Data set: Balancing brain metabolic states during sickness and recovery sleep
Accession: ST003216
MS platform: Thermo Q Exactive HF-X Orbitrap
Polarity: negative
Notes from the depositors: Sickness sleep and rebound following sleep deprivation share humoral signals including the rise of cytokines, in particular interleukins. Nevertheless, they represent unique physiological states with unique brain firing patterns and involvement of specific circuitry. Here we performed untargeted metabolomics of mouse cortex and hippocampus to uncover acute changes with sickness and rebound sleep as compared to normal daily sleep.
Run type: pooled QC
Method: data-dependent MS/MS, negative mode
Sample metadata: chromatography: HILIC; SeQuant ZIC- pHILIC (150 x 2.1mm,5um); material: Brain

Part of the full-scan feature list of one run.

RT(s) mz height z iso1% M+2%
512 124.018 7.3e6 1 3 -
513 249.022 5.6e7 1 5 9
513 79.957 1.6e7 - - -
513 125.006 7.7e6 - - -
514 124.007 9.5e8 1 2 5
514 94.980 1.8e7 - - -
515 381.110 1.9e7 1 11 4
515 197.022 1.2e7 1 5 -
516 171.006 2.5e7 1 3 1
516 318.096 2.1e7 1 9 2
516 256.095 1.6e7 1 10 -
519 88.040 3.6e7 - - -
521 116.928 6.8e6 - - -
521 88.040 1.4e8 - - -
521 191.020 7.8e6 - - -
521 147.030 7.0e6 - - -
523 88.040 2.1e8 - - -
525 88.040 2.6e8 1 4 1
525 88.040 2.8e8 1 4 -
525 130.062 2.1e8 1 4 -
525 261.131 1.1e7 1 8 -
525 131.065 9.3e6 1 2 -
525 112.051 6.8e6 1 4 -
526 346.055 2.8e8 1 11 1
530 94.981 1.5e7 - - -
531 88.040 6.6e7 1 3 -
531 110.985 1.5e7 - - -
532 152.534 1.9e7 - - -
533 145.062 1.8e7 - - -
534 110.985 1.3e7 - - -
535 145.062 8.8e7 - - -
536 152.534 3.9e7 2 12 -
537 306.076 3.8e8 1 11 4
537 540.054 2.3e7 1 16 4
537 272.089 1.5e7 1 10 -
537 662.103 1.0e7 1 21 5
538 127.051 1.2e7 - - -
538 146.046 8.0e7 1 6 -
540 145.062 3.5e8 1 0 1
540 146.065 2.0e7 1 10 -
540 127.051 1.5e7 1 5 -
541 145.062 3.2e8 1 0 -
541 128.035 3.0e7 - - -
542 102.056 4.0e7 - - -
542 146.065 1.8e7 - - -
544 188.056 2.1e7 1 8 1
544 127.051 7.0e6 - - -
545 146.042 6.2e6 - - -
546 146.046 9.7e8 1 6 1
546 128.035 7.0e7 1 6 1
546 341.109 2.3e7 1 13 2
546 488.162 1.2e7 1 19 5
546 152.059 7.1e6 - - -
547 102.056 7.1e7 1 4 -
547 245.971 9.2e6 1 5 4
549 174.041 1.5e7 - - -
549 80.975 1.2e7 - - -
550 128.035 4.7e7 - - -
550 80.975 4.1e7 - - -
550 423.091 9.5e6 1 12 4
550 228.028 7.8e6 1 5 -
551 174.041 1.0e8 - - -
551 78.959 1.4e7 - - -
551 162.957 8.8e6 - - -
552 146.046 3.2e8 - - -
553 182.058 1.0e7 1 4 -
554 80.975 7.9e7 - - -
554 78.959 1.8e7 - - -
554 94.980 1.6e7 - - -
554 162.957 1.2e7 - - -
554 244.059 9.6e6 1 7 2
555 130.051 3.9e7 - - -
555 132.030 2.4e7 - - -
556 174.041 1.2e9 - - -
556 88.040 1.8e7 1 3 -
557 180.900 2.3e7 - - -
558 174.060 1.1e7 - - -
558 174.023 8.8e6 - - -
558 132.030 1.2e8 - - -
558 114.020 8.2e6 1 6 -
559 174.711 6.2e6 3 45 -
559 174.035 6.2e6 - - -
560 214.048 5.8e7 1 6 1
560 128.035 1.3e7 - - -
560 114.019 1.1e7 1 5 -
561 174.041 1.8e9 1 0 1
561 175.044 1.3e8 1 3 1
561 130.051 7.3e7 1 5 -
561 178.054 2.0e7 1 3 -
561 115.004 8.8e6 1 4 -
561 156.030 8.0e6 1 6 -
561 112.040 7.1e6 1 5 -
561 88.040 3.2e7 - - -
561 104.035 9.9e6 1 4 -
561 173.374 6.2e6 - - -
562 132.030 1.6e8 1 4 1
563 178.054 1.5e7 - - -
563 94.981 1.4e7 - - -
563 80.975 9.4e6 - - -
563 174.059 8.4e6 1 7 -
563 114.020 7.4e6 - - -
564 174.044 1.9e7 - - -
564 174.022 9.5e6 - - -
564 174.046 9.4e6 - - -
565 273.966 1.2e7 - - -
566 115.076 6.1e6 - - -
569 171.006 5.0e7 1 3 1
569 116.928 1.3e7 - - -
569 270.932 1.1e7 1 3 3
569 180.900 6.3e6 - - -
571 94.981 1.5e7 - - -
571 128.035 9.7e6 1 5 -
572 117.019 2.1e7 - - -
573 94.981 1.5e7 - - -
574 323.028 3.2e7 1 10 2
576 116.928 1.3e7 - - -
576 94.981 1.3e7 - - -
577 117.019 4.7e7 1 4 1
577 239.115 8.9e6 - - -
578 94.981 1.4e7 - - -
578 147.030 1.1e7 - - -
579 558.064 1.5e7 1 16 4
580 147.030 3.5e7 - - -
580 268.916 6.5e6 1 3 3
580 168.991 6.5e6 1 3 -
581 239.115 1.2e7 1 11 -
582 147.030 5.6e7 1 6 1
584 606.075 1.8e7 1 18 4
585 210.028 7.1e6 1 5 1
589 426.022 5.3e7 1 11 2
590 174.041 7.3e6 - - -
592 347.040 2.0e7 1 11 1
593 78.959 1.3e7 - - -
593 94.981 1.2e7 - - -
594 140.012 7.7e7 1 2 1
594 96.969 1.5e7 - - -
596 96.969 1.1e8 - - -
596 78.959 3.5e7 - - -
597 194.946 8.9e7 - - -
597 196.895 2.9e7 - - -
597 237.988 1.0e7 1 2 2
598 91.022 6.1e6 - - -
599 96.969 3.1e8 - - -
599 78.959 8.4e7 - - -
600 78.959 8.4e7 - - -
601 96.969 3.6e8 1 0 1
602 194.946 1.7e8 1 0 2
602 176.936 6.3e7 1 0 1
602 292.923 3.2e7 1 1 3
603 179.056 1.1e8 1 7 1
603 91.022 6.5e6 - - -
604 196.895 3.2e7 1 0 -
604 133.014 2.9e7 1 18 -
604 414.846 1.2e7 1 4 4
606 174.957 1.3e7 - - -
607 78.959 3.5e7 - - -
607 196.895 3.4e7 - - -
608 115.004 1.5e7 - - -
610 133.014 3.4e8 - - -
610 259.022 9.7e6 1 8 2
610 91.022 6.3e6 - - -
612 133.014 4.0e8 1 4 1
612 115.004 2.0e7 1 5 1
612 94.981 9.2e6 - - -
614 445.053 1.2e7 1 13 2
614 128.035 6.2e6 - - -
615 94.981 9.7e6 - - -
617 78.959 7.7e6 - - -
617 116.928 9.3e6 - - -
618 96.970 3.4e7 - - -
622 196.895 1.3e7 - - -
622 116.928 1.1e7 - - -
625 94.981 9.3e6 - - -
626 565.048 1.6e7 1 16 4
629 96.970 1.6e7 - - -
631 505.988 1.3e7 1 11 3
632 96.970 1.3e7 - - -
632 94.981 9.0e6 - - -
633 91.022 6.4e6 - - -
633 402.995 6.3e6 1 10 2
634 362.051 2.1e7 1 11 2
638 174.957 1.2e7 - - -
638 116.928 1.1e7 - - -
640 116.928 1.1e7 - - -
642 259.022 1.8e7 1 7 2
642 96.969 1.0e7 - - -
644 94.981 8.7e6 - - -
645 303.083 1.3e7 1 11 2
646 78.959 9.9e6 - - -
646 94.990 8.3e6 - - -
647 151.038 6.9e6 2 14 -
647 91.022 6.7e6 - - -
649 86.975 1.7e8 - - -
649 94.990 9.4e7 - - -
650 86.975 3.0e8 - - -
650 174.285 7.6e6 - - -
650 175.632 7.3e6 - - -
651 352.925 1.1e7 - - -
651 174.956 2.2e9 1 0 1
651 156.946 6.2e8 1 1 1
